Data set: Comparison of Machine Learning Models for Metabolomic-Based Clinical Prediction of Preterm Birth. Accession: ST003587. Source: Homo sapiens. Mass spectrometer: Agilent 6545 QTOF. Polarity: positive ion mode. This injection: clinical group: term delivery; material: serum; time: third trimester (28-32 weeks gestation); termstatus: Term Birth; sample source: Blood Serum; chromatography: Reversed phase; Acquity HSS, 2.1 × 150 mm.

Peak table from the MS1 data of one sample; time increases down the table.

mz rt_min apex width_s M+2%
335.217 9.64 1.2e3 4 -
485.309 9.64 1.2e3 5 -
361.233 9.64 7.4e2 4 -
252.126 9.64 7.1e2 4 -
522.255 9.64 6.8e2 3 -
211.100 9.64 6.4e2 4 -
258.144 9.64 6.3e2 4 -
258.623 9.65 2.9e3 3 -
439.235 9.65 1.2e3 3 -
311.125 9.65 1.2e3 4 -
475.226 9.65 1.1e3 2 -
339.249 9.65 1.1e3 3 -
367.208 9.65 9.4e2 3 -
282.622 9.65 7.6e2 3 -
250.180 9.65 6.0e2 12 -
600.375 9.66 2.9e3 10 -
448.288 9.66 9.5e2 3 -
578.362 9.66 2.9e3 16 -
425.212 9.66 1.6e3 4 -
436.798 9.67 1.9e3 7 -
270.623 9.67 1.2e3 3 -
572.435 9.67 1.0e3 9 -
524.273 9.67 1.9e3 3 -
575.884 9.67 1.2e3 15 -
597.897 9.67 1.0e3 13 -
293.150 9.68 2.1e3 2 -
140.068 9.68 2.0e3 5 -
334.197 9.68 1.2e3 3 -
627.297 9.69 3.3e3 2 -
678.293 9.69 6.3e2 7 -
518.288 9.69 6.1e2 2 -
621.279 9.69 9.3e2 8 -
557.785 9.69 6.0e2 5 -
558.291 9.70 1.5e3 6 -
303.646 9.70 8.8e2 5 -
642.245 9.70 6.2e2 8 -
855.563 9.71 2.4e3 10 -
546.794 9.71 1.9e3 5 -
550.301 9.71 1.5e3 5 -
806.962 9.71 7.5e2 3 -
281.642 9.71 7.4e2 6 -
835.979 9.71 7.3e2 4 -
800.482 9.71 7.3e2 3 -
483.246 9.71 7.0e2 5 -
844.474 9.71 6.2e2 6 -
288.633 9.71 4.5e3 7 -
289.631 9.71 2.1e3 6 -
807.963 9.71 9.4e2 3 -
548.298 9.72 2.6e3 4 -
287.632 9.72 2.1e3 7 -
287.129 9.72 2.1e3 7 -
271.658 9.72 9.9e2 7 -
651.426 9.72 7.3e2 4 -
841.464 9.72 6.5e2 4 -
604.290 9.72 2.1e3 7 -
563.311 9.72 1.0e3 6 -
619.255 9.72 8.9e2 7 -
832.970 9.72 8.1e2 4 -
564.304 9.72 6.9e2 6 -
200.200 9.73 2.7e3 4 -
607.400 9.73 1.1e3 4 -
844.974 9.73 6.7e2 6 -
810.977 9.73 1.6e3 3 -
559.294 9.73 9.5e2 6 -
558.792 9.73 6.6e2 4 -
560.296 9.74 1.0e3 4 -
551.311 9.74 4.5e3 4 -
811.537 9.74 3.9e3 9 9
255.192 9.74 2.9e3 7 -
813.986 9.74 2.6e3 4 -
563.374 9.74 1.8e3 4 -
825.985 9.74 7.9e2 5 -
300.632 9.75 9.5e2 5 -
567.369 9.75 8.8e2 8 -
519.348 9.76 2.7e3 4 -
972.576 9.77 1.6e3 3 -
628.297 9.77 7.7e2 8 -
634.307 9.77 7.4e2 5 -
475.322 9.77 3.9e3 4 -
418.266 9.77 6.9e2 10 -
470.366 9.78 6.9e2 4 -
426.340 9.78 6.8e2 4 -
219.195 9.79 3.1e3 4 -
236.221 9.79 1.3e3 4 -
557.352 9.79 1.1e3 10 -
554.372 9.79 9.2e2 12 -
264.252 9.79 6.6e2 4 -
389.228 9.80 8.4e2 12 -
379.171 9.80 7.6e2 8 -
406.271 9.80 6.5e2 11 -
140.068 9.80 1.6e3 4 -
414.785 9.80 1.2e3 11 -
307.166 9.81 3.4e3 3 -
363.176 9.81 8.6e2 4 -
511.249 9.82 2.0e3 6 -
149.023 9.82 9.0e2 5 -
528.408 9.82 8.7e2 9 -
495.254 9.82 7.1e2 3 -
485.963 9.82 7.2e2 9 -
695.435 9.83 9.9e2 12 -
